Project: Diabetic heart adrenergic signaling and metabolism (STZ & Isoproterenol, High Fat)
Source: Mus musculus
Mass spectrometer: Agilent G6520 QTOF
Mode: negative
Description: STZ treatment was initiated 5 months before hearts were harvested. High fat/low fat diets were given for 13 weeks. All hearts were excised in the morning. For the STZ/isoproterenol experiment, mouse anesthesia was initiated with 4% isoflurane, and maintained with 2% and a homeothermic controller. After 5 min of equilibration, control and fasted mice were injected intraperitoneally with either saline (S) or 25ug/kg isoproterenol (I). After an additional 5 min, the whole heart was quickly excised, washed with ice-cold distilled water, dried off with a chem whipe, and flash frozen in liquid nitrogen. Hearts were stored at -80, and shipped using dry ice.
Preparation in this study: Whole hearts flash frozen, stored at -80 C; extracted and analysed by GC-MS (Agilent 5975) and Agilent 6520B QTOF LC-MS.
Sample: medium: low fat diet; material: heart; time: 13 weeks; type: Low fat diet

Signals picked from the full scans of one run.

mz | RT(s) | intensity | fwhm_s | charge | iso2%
289.041 | 349 | 6.4e3 | 35 | - | -
157.113 | 352 | 5.5e4 | 20 | 1 | -
179.045 | 353 | 7.2e3 | 72 | - | -
848.549 | 356 | 6.0e3 | 62 | 1 | -
221.069 | 366 | 8.0e3 | 18 | - | -
850.543 | 366 | 4.6e3 | 82 | - | -
187.122 | 369 | 7.0e3 | 21 | 1 | -
842.522 | 373 | 2.4e4 | 166 | - | -
146.072 | 374 | 9.9e3 | 62 | - | -
745.473 | 375 | 4.4e4 | 41 | - | -
747.478 | 375 | 6.3e3 | 47 | - | -
746.476 | 379 | 2.0e4 | 42 | - | -
843.526 | 379 | 1.1e4 | 168 | - | -
793.509 | 380 | 1.1e4 | 83 | - | -
816.534 | 381 | 3.1e4 | 76 | - | -
771.487 | 381 | 7.5e3 | 60 | - | -
818.522 | 385 | 2.6e4 | 81 | - | -
817.537 | 386 | 1.6e4 | 74 | - | -
367.340 | 386 | 8.4e3 | 63 | - | -
377.068 | 387 | 8.9e3 | 123 | - | -
819.523 | 388 | 1.3e4 | 83 | - | -
143.098 | 389 | 1.6e4 | 20 | 1 | -
792.505 | 390 | 2.2e4 | 77 | - | -
794.502 | 397 | 8.6e3 | 73 | - | -
697.453 | 400 | 4.3e3 | 77 | - | -
820.520 | 402 | 6.7e3 | 83 | - | -
770.483 | 403 | 3.9e3 | 58 | - | -
287.207 | 406 | 3.9e3 | 24 | - | -
844.534 | 413 | 1.1e4 | 97 | 1 | -
329.222 | 413 | 4.1e3 | 29 | - | -
180.055 | 429 | 1.5e4 | 52 | - | -
645.276 | 434 | 1.1e4 | 30 | - | -
982.955 | 436 | 1.9e4 | 21 | - | -
646.280 | 438 | 3.8e3 | 30 | - | -
599.474 | 439 | 9.9e3 | 17 | 1 | 11
983.958 | 439 | 4.1e3 | 21 | 1 | -
129.083 | 440 | 6.1e3 | 21 | - | -
643.262 | 442 | 2.1e4 | 26 | 1 | -
145.077 | 444 | 6.8e3 | 14 | - | -
175.084 | 446 | 6.7e3 | 14 | - | -
881.485 | 451 | 4.4e3 | 42 | 1 | -
619.263 | 453 | 4.5e5 | 19 | 1 | 14
677.219 | 453 | 1.3e4 | 22 | 1 | 51
641.244 | 453 | 7.5e3 | 23 | 1 | -
601.300 | 455 | 9.5e3 | 19 | - | -
159.092 | 457 | 4.1e3 | 16 | 1 | -
599.295 | 458 | 1.4e5 | 18 | 1 | -
657.247 | 460 | 4.9e3 | 22 | 1 | 40
597.503 | 461 | 3.9e3 | 59 | - | -
182.001 | 462 | 3.9e4 | 14 | 1 | 7
536.481 | 463 | 1.9e4 | 60 | - | -
598.281 | 463 | 7.1e3 | 22 | - | -
149.977 | 463 | 6.1e3 | 13 | - | -
617.245 | 465 | 4.1e3 | 18 | 1 | -
537.485 | 466 | 7.9e3 | 59 | - | -
595.264 | 467 | 1.0e5 | 18 | 1 | 24
572.457 | 467 | 3.3e4 | 50 | 1 | 40
596.500 | 468 | 8.7e3 | 62 | - | -
653.220 | 468 | 4.1e3 | 17 | 1 | 56
575.458 | 474 | 4.9e3 | 50 | - | -
571.265 | 477 | 1.4e4 | 17 | 1 | 10
207.057 | 479 | 5.4e3 | 270 | 1 | -
115.068 | 481 | 1.5e4 | 12 | - | -
175.032 | 481 | 9.6e3 | 268 | - | -
868.539 | 485 | 1.2e4 | 115 | - | -
131.062 | 486 | 5.5e3 | 12 | 1 | -
883.502 | 491 | 2.1e4 | 49 | 1 | 18
857.487 | 491 | 1.5e4 | 46 | 1 | -
869.540 | 492 | 6.6e3 | 105 | - | -
562.495 | 493 | 3.9e3 | 52 | - | -
895.558 | 494 | 6.2e3 | 55 | 1 | -
598.475 | 495 | 5.3e3 | 68 | - | -
242.163 | 496 | 4.1e4 | 12 | 1 | 2
747.490 | 497 | 1.1e5 | 57 | 1 | 12
892.574 | 497 | 1.6e4 | 143 | 1 | -
894.559 | 497 | 1.2e4 | 59 | - | -
329.220 | 497 | 5.6e3 | 22 | 1 | -
181.955 | 502 | 6.7e3 | 19 | - | -
286.963 | 513 | 5.8e3 | 48 | - | -
872.506 | 515 | 3.8e3 | 45 | - | -
117.048 | 518 | 2.1e4 | 11 | - | -
958.570 | 522 | 1.1e4 | 49 | 1 | 15
79.951 | 526 | 3.9e3 | 30 | - | -
626.039 | 528 | 7.8e3 | 24 | 1 | -
249.009 | 530 | 9.4e4 | 29 | 1 | 11
499.031 | 530 | 8.9e4 | 27 | 1 | -
749.053 | 530 | 5.8e4 | 25 | 1 | 31
874.064 | 530 | 5.0e4 | 23 | 1 | 39
957.566 | 530 | 1.9e4 | 49 | - | -
999.075 | 530 | 8.4e3 | 21 | 1 | 45
1146.068 | 530 | 5.3e3 | 26 | - | -
123.999 | 531 | 1.8e6 | 32 | 1 | 5
624.041 | 531 | 2.8e4 | 25 | 1 | -
374.019 | 531 | 1.2e4 | 28 | - | -
1124.086 | 531 | 7.2e3 | 21 | 1 | 52
896.044 | 533 | 2.0e4 | 29 | 1 | 41
501.028 | 533 | 1.8e4 | 27 | 1 | -
1044.991 | 533 | 5.3e3 | 30 | 1 | -
1021.056 | 534 | 8.5e3 | 28 | - | -
859.501 | 534 | 6.9e3 | 77 | - | -
771.034 | 535 | 3.1e4 | 32 | 1 | 32
1023.053 | 535 | 3.9e3 | 28 | - | -
646.022 | 537 | 1.0e4 | 33 | - | -
523.008 | 537 | 9.2e3 | 37 | 1 | 10
522.013 | 538 | 6.5e3 | 37 | - | -
190.043 | 539 | 1.5e4 | 11 | 1 | 6
1043.037 | 540 | 5.6e3 | 20 | 1 | -
521.012 | 541 | 4.2e4 | 37 | - | -
396.001 | 541 | 7.1e3 | 37 | - | -
793.014 | 543 | 1.5e4 | 18 | 1 | 33
918.026 | 543 | 7.2e3 | 33 | 1 | 41
173.107 | 543 | 6.6e3 | 11 | - | -
833.490 | 543 | 4.8e3 | 58 | 1 | -
270.990 | 545 | 1.3e5 | 43 | 1 | 10
668.004 | 545 | 4.4e3 | 18 | - | -
118.044 | 545 | 4.0e3 | 41 | - | -
542.992 | 546 | 2.3e4 | 15 | 1 | 22
814.995 | 546 | 6.9e3 | 13 | 1 | 36
166.007 | 546 | 6.8e3 | 10 | - | -
417.982 | 548 | 2.4e4 | 15 | 1 | 15
836.977 | 549 | 4.1e3 | 10 | 1 | -
564.974 | 550 | 1.5e4 | 11 | 1 | 22
711.963 | 550 | 5.3e3 | 10 | 1 | 32
475.938 | 551 | 4.5e3 | 11 | - | -
163.990 | 551 | 4.3e3 | 27 | - | -
439.035 | 552 | 7.4e3 | 13 | 1 | -
328.946 | 552 | 4.2e3 | 14 | - | -
292.043 | 554 | 2.4e4 | 21 | 1 | 8
183.952 | 555 | 5.1e3 | 20 | - | -
151.992 | 555 | 3.9e3 | 13 | - | -
178.007 | 556 | 1.5e4 | 12 | 1 | 8
181.954 | 556 | 1.3e4 | 19 | - | -
350.000 | 557 | 5.7e3 | 18 | 1 | 45
174.077 | 557 | 5.7e3 | 23 | - | -
145.052 | 561 | 2.2e5 | 25 | 1 | 1
131.073 | 561 | 8.0e3 | 24 | - | -
127.042 | 562 | 2.5e4 | 26 | - | -
335.078 | 562 | 5.0e3 | 18 | - | -
227.052 | 562 | 4.4e3 | 24 | 1 | -
128.028 | 563 | 1.1e4 | 28 | - | -
167.033 | 564 | 4.3e4 | 24 | 1 | -
313.097 | 564 | 2.3e4 | 17 | 1 | -
371.053 | 564 | 5.8e3 | 17 | 1 | -
203.008 | 565 | 2.6e4 | 22 | 1 | 35
570.257 | 566 | 8.2e3 | 16 | 1 | -
224.989 | 568 | 6.7e3 | 23 | 1 | -
124.989 | 568 | 3.9e3 | 6 | - | -
207.034 | 569 | 6.1e3 | 5 | - | -
568.244 | 570 | 3.8e4 | 14 | 1 | -
590.225 | 571 | 8.2e3 | 13 | 1 | -
524.276 | 580 | 7.1e3 | 17 | 1 | 8
141.007 | 583 | 8.1e3 | 123 | 1 | -
188.928 | 583 | 7.0e3 | 24 | - | -
122.959 | 585 | 7.5e3 | 30 | - | -
246.884 | 592 | 4.0e3 | 24 | - | -
104.028 | 599 | 4.0e3 | 23 | - | -
131.037 | 609 | 8.1e3 | 19 | 1 | -
92.921 | 609 | 5.0e3 | 24 | - | -
154.052 | 612 | 2.8e4 | 23 | 1 | 1
773.503 | 612 | 2.1e4 | 24 | 1 | 17
134.887 | 612 | 4.0e3 | 24 | - | -
441.112 | 612 | 4.0e3 | 27 | 1 | 44
788.493 | 615 | 2.2e4 | 223 | 1 | 16
268.786 | 615 | 4.2e3 | 14 | - | -
762.478 | 616 | 3.2e4 | 218 | 1 | 15
868.532 | 616 | 1.4e4 | 30 | 1 | 56
247.104 | 616 | 7.9e3 | 9 | 1 | -
300.024 | 618 | 4.0e3 | 12 | - | -
145.045 | 622 | 5.3e3 | 17 | - | -
186.101 | 624 | 4.7e3 | 10 | - | -
122.959 | 626 | 6.7e3 | 47 | - | -
188.927 | 627 | 5.7e3 | 46 | - | -
187.031 | 634 | 7.3e5 | 10 | 1 | 1
186.034 | 634 | 1.7e5 | 10 | - | -
115.012 | 634 | 5.3e4 | 10 | 1 | 2
114.016 | 634 | 1.3e4 | 11 | - | -
1009.988 | 635 | 1.5e4 | 12 | 1 | 6
220.999 | 636 | 7.2e3 | 12 | - | -
137.026 | 641 | 4.0e3 | 9 | - | -
773.501 | 643 | 5.8e3 | 66 | 1 | -
189.028 | 648 | 5.3e3 | 8 | - | -
965.964 | 649 | 5.1e3 | 12 | 1 | -
322.061 | 657 | 1.3e4 | 12 | 1 | 8
218.090 | 658 | 1.2e5 | 10 | 1 | 2
438.149 | 658 | 4.4e3 | 12 | 1 | 12
146.072 | 659 | 8.0e3 | 10 | 1 | -
309.096 | 664 | 2.1e4 | 10 | 1 | 7
128.026 | 669 | 3.8e4 | 10 | 1 | 2
818.553 | 677 | 4.2e3 | 238 | - | -
173.093 | 686 | 1.3e4 | 27 | 1 | -
217.070 | 689 | 7.8e3 | 11 | - | -
131.074 | 690 | 4.3e3 | 29 | 1 | -
172.996 | 709 | 4.9e3 | 11 | 1 | -
151.016 | 710 | 2.0e5 | 16 | 1 | 1
108.012 | 710 | 9.9e3 | 17 | - | -
225.086 | 710 | 7.6e3 | 15 | 1 | -
135.021 | 730 | 1.8e4 | 10 | 1 | -
245.030 | 743 | 4.3e3 | 10 | - | -
145.088 | 751 | 1.2e4 | 28 | - | -
220.874 | 779 | 4.4e3 | 98 | - | -
